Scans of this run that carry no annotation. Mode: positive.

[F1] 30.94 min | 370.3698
       mz Rel. Int.
  370.369      1000
  311.294       753
  347.200       583
  368.348       365
  248.136       346
  368.161       341
  158.998       327
  312.290       327
  361.993       303
  361.264       299
  335.238       294
  219.016       280
  102.972       275
  349.701       275
  237.019       270
  196.111       265
  240.896       265
  301.169       265
  325.055       261
  338.238       261
  345.782       256
  327.264       251

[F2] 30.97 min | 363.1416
       mz Rel. Int.
  363.139      1000
  361.223       260
  332.886       236
  303.209       232
  290.893       224
  312.896       224
  145.101       213
  352.262       213
  339.219       205
  341.902       205
  284.863       201
  306.829       201
  327.249       201
  233.013       197
  236.129       193
  298.892       193
  331.020       193
  133.098       189
  234.859       185
   87.048       181
  191.100       177
  210.967       177

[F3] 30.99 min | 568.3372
       mz Rel. Int.
  184.072      1000
  421.283       323
  491.801       323
  332.197       306
  222.084       295
  566.379       290
  492.741       284
  261.074       279
  452.821       262
  536.820       257
  472.789       251
  201.962       246
  275.195       246
   74.954       235
  271.282       235
  557.315       235
  265.185       229
  284.236       229
  358.219       229
  446.856       229
  482.150       229
  549.581       229

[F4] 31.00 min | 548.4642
       mz Rel. Int.
  548.466      1000
  270.280       884
  219.173       550
  271.276       185
  546.449       122
  289.291       118
  336.204       107
  430.490       105
  220.185       102
  470.728       100
  147.113        96
  361.169        96
  370.861        96
  192.966        94
  510.254        94
  541.924        94
  219.212        93
  453.223        93
  475.218        93
  264.262        91
  188.079        89
  449.800        89

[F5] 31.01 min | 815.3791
       mz Rel. Int.
  184.076      1000
  815.380       709
  377.041       539
  813.682       401
  359.022       396
  497.202       330
  754.433       319
  279.225       297
  549.879       291
  455.181       264
  165.087       258
  451.662       258
  617.251       253
  361.044       247
  402.861       242
  437.184       242
  496.780       242
  147.012       236
  379.037       231
  520.354       231
  601.501       225
  643.300       225

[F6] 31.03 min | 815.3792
       mz Rel. Int.
  815.375      1000
  359.026       556
  184.076       517
  377.029       400
  199.013       344
  292.106       300
  201.003       294
  205.197       272
  703.085       267
  531.473       261
  727.698       261
  765.597       261
  257.034       256
  756.822       256
  104.112       244
  712.302       244
  813.532       244
  741.319       239
  760.317       239
  480.358       233
  499.301       233
  559.171       233

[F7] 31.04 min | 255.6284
       mz Rel. Int.
  242.154      1000
  202.122       890
  174.093       622
  132.967       567
  193.107       504
  212.915       504
  170.074       496
  228.938       496
  234.939       488
  249.938       488
  236.132       457
  134.940       441
  170.925       441
  199.965       441
  232.934       441
  236.096       441
  169.012       433
  201.213       433
  211.105       425
  216.920       425
   96.944       417
  240.002       417

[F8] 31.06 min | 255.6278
       mz Rel. Int.
  202.122      1000
  174.089       573
   82.901       545
  216.930       536
  163.066       527
  155.926       518
  130.886       509
  158.933       509
  199.065       509
  204.935       509
  234.950       509
  216.964       500
  166.059       482
  200.948       482
  213.142       482
  194.960       473
  203.125       473
  227.085       473
  231.929       473
  178.058       455
  195.099       436
  203.914       436

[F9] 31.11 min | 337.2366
       mz Rel. Int.
  337.236      1000
  335.220       837
  104.108       342
  179.058       342
  278.936       316
  201.120       301
  304.031       296
  264.874       286
  238.891       281
  249.187       281
  320.233       275
  203.077       271
  205.072       265
  285.041       265
  320.891       265
  192.960       260
  271.096       250
  133.098       245
  177.006       235
  328.153       235
  122.035       230
  319.229       230

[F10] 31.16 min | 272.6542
       mz Rel. Int.
  232.930      1000
  210.083       832
  169.053       819
  191.061       650
  263.932       650
  104.108       639
  233.119       639
  250.136       639
  136.933       626
  207.935       626
  154.944       603
  118.921       578
  139.027       578
  209.965       578
  137.092       566
  189.117       566
  221.148       566
   80.903       554
  213.923       554
  269.124       554
  193.945       542
  184.073       530

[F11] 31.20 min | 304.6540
       mz Rel. Int.
  184.071      1000
  233.083       521
  112.989       485
  240.100       461
  303.149       401
  288.169       395
  268.098       383
  139.035       359
  247.138       359
  272.145       359
  209.954       335
  244.036       323
  212.234       317
  277.158       299
  147.118       287
  210.969       287
  261.119       287
  110.062       281
  262.114       275
  283.077       275
  130.843       270
  162.950       270

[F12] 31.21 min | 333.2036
       mz Rel. Int.
  333.201      1000
  313.274       324
  239.235       320
  299.908       222
   96.092       215
  213.970       215
  290.029       215
  175.009       207
  269.024       207
  117.904       200
  118.867       200
  308.989       196
  264.062       193
  277.145       189
  308.916       189
  177.995       182
  188.784       182
  281.019       182
  305.062       178
  252.106       171
  268.160       167
  313.210       167

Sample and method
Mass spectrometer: maXis
Run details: run type: medium control; dose: 10 mg per 100 uL; material: plant feed
Dataset: Autism MIA mouse model 20140808
